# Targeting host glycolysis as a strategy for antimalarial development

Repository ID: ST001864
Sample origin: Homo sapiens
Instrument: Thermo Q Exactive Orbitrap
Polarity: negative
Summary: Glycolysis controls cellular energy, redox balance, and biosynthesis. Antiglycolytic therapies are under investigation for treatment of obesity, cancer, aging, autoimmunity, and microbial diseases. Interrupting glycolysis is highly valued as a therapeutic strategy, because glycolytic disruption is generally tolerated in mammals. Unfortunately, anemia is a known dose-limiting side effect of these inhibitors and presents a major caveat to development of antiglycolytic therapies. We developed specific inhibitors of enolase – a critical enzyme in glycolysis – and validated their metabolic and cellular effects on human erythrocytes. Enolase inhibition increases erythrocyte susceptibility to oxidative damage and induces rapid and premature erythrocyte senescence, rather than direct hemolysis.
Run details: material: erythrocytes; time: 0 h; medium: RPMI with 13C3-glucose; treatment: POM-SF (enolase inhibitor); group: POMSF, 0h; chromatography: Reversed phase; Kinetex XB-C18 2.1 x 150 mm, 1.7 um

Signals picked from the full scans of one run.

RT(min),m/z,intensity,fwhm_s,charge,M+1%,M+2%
1.41,116.919,1.0e5,5,-,-,-
1.41,132.922,7.9e4,8,-,-,-
1.41,260.963,7.0e4,6,-,-,-
1.41,134.969,6.3e4,5,-,-,-
1.41,100.932,5.7e4,4,-,-,-
1.41,157.035,4.9e4,9,-,-,-
1.41,379.103,4.3e4,9,-,-,-
1.41,113.925,4.1e4,7,-,-,-
1.41,236.052,3.3e4,4,-,-,-
1.41,227.002,2.9e4,4,-,-,-
1.41,303.112,2.6e4,3,-,-,-
1.41,271.010,2.6e4,5,-,-,-
1.41,256.992,2.6e4,6,-,-,-
1.41,100.963,2.3e4,7,-,-,-
1.41,134.924,2.3e4,4,-,-,-
1.41,164.943,2.0e4,7,-,-,-
1.41,270.003,2.0e4,5,-,-,-
1.41,236.918,2.0e4,4,-,-,-
1.41,152.935,1.9e4,4,-,-,-
1.41,267.066,1.9e4,6,-,-,-
1.41,130.081,1.8e4,10,-,-,-
1.41,90.934,1.5e4,4,-,-,-
1.42,201.025,7.5e6,11,1,10,14
1.42,187.009,1.4e6,8,1,2,15
1.42,159.014,7.1e5,9,1,3,11
1.42,176.980,2.9e5,6,1,12,43
1.42,343.037,1.7e5,8,1,31,34
1.42,178.959,1.5e5,8,1,12,13
1.42,188.009,1.4e5,9,1,19,-
1.42,160.934,1.3e5,12,-,-,-
1.42,144.998,1.2e5,7,-,-,-
1.42,85.039,1.1e5,18,-,-,-
1.42,238.981,9.4e4,8,-,-,-
1.42,241.018,9.0e4,6,-,-,-
1.42,162.964,5.5e4,4,-,-,-
1.42,276.937,5.0e4,8,-,-,-
1.42,287.011,3.2e4,6,-,-,-
1.42,164.961,2.6e4,5,-,-,-
1.42,154.914,2.1e4,5,-,-,-
1.42,281.092,2.0e4,7,-,-,-
1.43,172.993,1.7e5,6,1,12,-
1.43,159.938,6.1e4,13,-,-,-
1.43,376.987,2.3e4,15,-,-,-
1.43,181.069,2.0e4,4,-,-,-
1.43,184.009,1.8e4,15,-,-,-
1.43,246.947,1.7e4,3,-,-,-
1.45,158.938,3.2e5,12,-,-,-
1.45,236.992,1.2e5,17,-,-,-
1.45,117.003,9.4e4,9,-,-,-
1.45,301.027,9.0e4,8,1,28,40
1.45,160.015,8.3e4,10,-,-,-
1.45,329.022,5.0e4,6,-,-,-
1.45,346.056,3.2e4,7,-,-,-
1.45,377.985,2.2e4,15,-,-,-
1.45,243.015,2.1e4,4,-,-,-
1.45,320.972,2.0e4,7,-,-,-
1.45,161.935,1.7e4,11,-,-,-
1.45,318.974,1.6e4,8,-,-,-
1.45,238.912,1.5e4,9,-,-,-
1.46,94.979,1.6e6,5,-,-,-
1.46,174.933,2.9e4,16,-,-,-
1.46,150.888,2.9e4,7,-,-,-
1.46,335.975,2.8e4,9,-,-,-
1.46,317.004,1.7e4,9,-,-,-
1.48,78.984,4.3e6,6,1,1,5
1.48,222.976,2.6e4,9,-,-,-
1.48,214.859,2.4e4,7,-,-,-
1.48,238.835,1.8e4,4,-,-,-
1.48,176.970,1.6e4,7,-,-,-
1.48,218.852,1.2e4,4,-,-,-
1.49,220.997,2.3e5,6,1,12,14
1.49,216.853,2.2e5,7,-,-,-
1.49,206.981,6.2e4,8,-,-,-
1.49,240.969,5.7e4,4,-,-,-
1.49,217.853,5.2e4,7,-,-,-
1.49,210.900,5.0e4,4,-,-,-
1.49,174.001,4.3e4,9,-,-,-
1.49,192.958,3.0e4,10,-,-,-
1.49,196.934,2.7e4,4,-,-,-
1.49,198.944,2.6e4,9,-,-,-
1.49,256.964,2.4e4,4,-,-,-
1.49,303.001,2.2e4,8,-,-,-
1.49,254.948,2.1e4,4,-,-,-
1.49,134.895,2.0e4,7,-,-,-
1.49,180.906,1.8e4,3,-,-,-
1.49,116.931,1.6e4,16,-,-,-
1.49,258.953,1.5e4,3,-,-,-
1.49,334.977,1.4e4,7,-,-,-
1.49,194.964,1.4e4,4,-,-,-
1.49,142.924,1.2e4,8,-,-,-
1.51,94.979,4.9e6,4,1,1,4
1.51,63.961,1.8e6,5,-,-,-
1.51,178.910,4.9e5,4,-,-,-
1.51,96.959,2.8e5,5,-,-,-
1.51,117.995,1.8e5,5,-,-,-
1.51,79.956,1.5e5,5,-,-,-
1.51,80.964,9.6e4,4,-,-,-
1.51,65.957,9.5e4,6,-,-,-
1.51,109.990,7.5e4,4,-,-,-
1.51,93.971,6.9e4,4,-,-,-
1.51,194.905,6.8e4,4,-,-,-
1.51,99.924,6.3e4,16,-,-,-
1.51,180.960,5.9e4,4,-,-,-
1.51,179.910,5.8e4,4,-,-,-
1.51,95.951,5.5e4,4,-,-,-
1.51,163.887,5.5e4,4,-,-,-
1.51,125.961,5.0e4,4,-,-,-
1.51,119.975,4.5e4,5,-,-,-
1.51,136.006,4.1e4,5,-,-,-
1.51,79.984,4.0e4,5,-,-,-
1.51,95.979,3.8e4,6,-,-,-
1.51,60.018,3.7e4,4,-,-,-
1.51,125.949,3.1e4,4,-,-,-
1.51,121.990,3.0e4,4,-,-,-
1.51,118.977,3.0e4,9,-,-,-
1.51,255.946,2.7e4,6,-,-,-
1.51,152.001,2.3e4,7,-,-,-
1.51,176.916,2.2e4,4,-,-,-
1.51,135.970,2.1e4,13,-,-,-
1.51,64.960,1.9e4,4,-,-,-
1.51,175.017,1.6e4,4,-,-,-
1.51,114.948,1.6e4,7,-,-,-
1.52,78.984,5.1e6,4,1,1,4
1.52,112.954,2.7e4,4,-,-,-
1.52,61.988,1.1e4,7,-,-,-
1.53,60.987,1.5e4,15,-,-,-
1.53,156.943,1.5e4,10,-,-,-
1.54,148.043,1.3e5,4,-,-,-
1.54,262.070,2.5e4,2,-,-,-
1.55,130.086,1.2e7,4,1,7,-
1.55,180.066,7.0e5,3,1,9,-
1.55,272.099,3.1e5,4,1,16,12
1.55,212.090,2.8e5,4,-,-,-
1.55,135.030,1.9e5,3,-,-,-
1.55,228.064,1.2e5,4,-,-,-
1.55,288.077,7.0e4,4,-,-,-
1.55,170.079,6.4e4,4,-,-,-
1.55,198.074,6.3e4,3,-,-,-
1.55,258.083,6.2e4,4,-,-,-
1.55,307.047,5.7e4,4,-,-,-
1.55,230.088,4.6e4,4,-,-,-
1.55,118.925,4.4e4,21,-,-,-
1.55,306.049,4.3e4,4,-,-,-
1.55,144.065,3.5e4,4,-,-,-
1.55,146.081,3.5e4,3,-,-,-
1.55,373.209,3.2e4,9,-,-,-
1.55,246.066,3.1e4,4,-,-,-
1.55,214.048,2.9e4,3,-,-,-
1.55,553.663,2.9e4,4,-,-,-
1.55,196.061,2.4e4,6,-,-,-
1.55,250.046,2.2e4,4,-,-,-
1.55,292.071,1.4e4,4,-,-,-
1.57,83.023,1.2e6,4,-,-,-
1.57,181.061,1.1e4,4,-,-,-
1.58,68.013,1.5e6,22,-,-,-
1.58,314.980,1.4e4,20,-,-,-
1.58,197.092,1.1e4,11,-,-,-
1.59,85.003,7.7e5,6,-,-,-
1.59,75.007,7.4e5,12,-,-,-
1.59,150.947,1.4e4,34,-,-,-
1.59,238.989,1.4e4,19,-,-,-
1.60,68.013,1.5e6,6,-,-,-
1.60,218.006,9.1e4,42,1,19,-
1.60,359.015,4.4e4,18,-,-,-
1.60,175.995,1.8e4,38,-,-,-
1.60,165.058,1.2e4,19,-,-,-
1.62,217.020,1.7e4,18,-,-,-
1.62,189.979,1.6e4,37,-,-,-
1.62,143.020,1.3e4,28,-,-,-
1.62,146.996,1.2e4,5,-,-,-
1.63,96.968,1.0e6,7,-,-,-
1.63,75.007,8.0e5,4,-,-,-
1.63,94.979,7.9e5,12,-,-,-
1.63,74.023,3.0e5,35,-,-,-
1.63,256.996,2.9e4,30,-,-,-
1.63,156.998,2.7e4,23,-,-,-
1.63,137.045,1.5e4,15,-,-,-
1.63,118.950,1.5e4,45,-,-,-
1.63,132.944,1.2e4,12,-,-,-
1.64,60.016,2.0e6,33,-,-,-
1.64,89.023,6.4e5,7,-,-,-
1.64,338.988,1.9e4,21,-,-,-
1.64,174.946,1.4e4,41,-,-,-
1.65,83.023,1.3e6,5,-,-,-
1.67,203.990,1.1e4,29,-,-,-
1.69,60.018,2.8e4,3,-,-,-
1.70,188.971,2.5e4,37,-,-,-
1.70,194.937,1.6e4,28,-,-,-
1.70,232.998,1.5e4,35,-,-,-
1.70,239.103,1.3e4,33,-,-,-
1.70,207.105,1.1e4,14,-,-,-
1.70,260.104,1.1e4,18,-,-,-
1.72,178.050,1.7e4,15,-,-,-
1.73,254.959,2.4e4,33,-,-,-
1.73,392.965,1.3e4,19,-,-,-
1.74,136.050,1.2e5,16,-,-,-
1.74,426.022,5.0e4,26,-,-,-
1.74,60.018,2.5e4,7,-,-,-
1.78,168.066,3.1e4,24,-,-,-
1.78,180.077,1.2e4,10,-,-,-
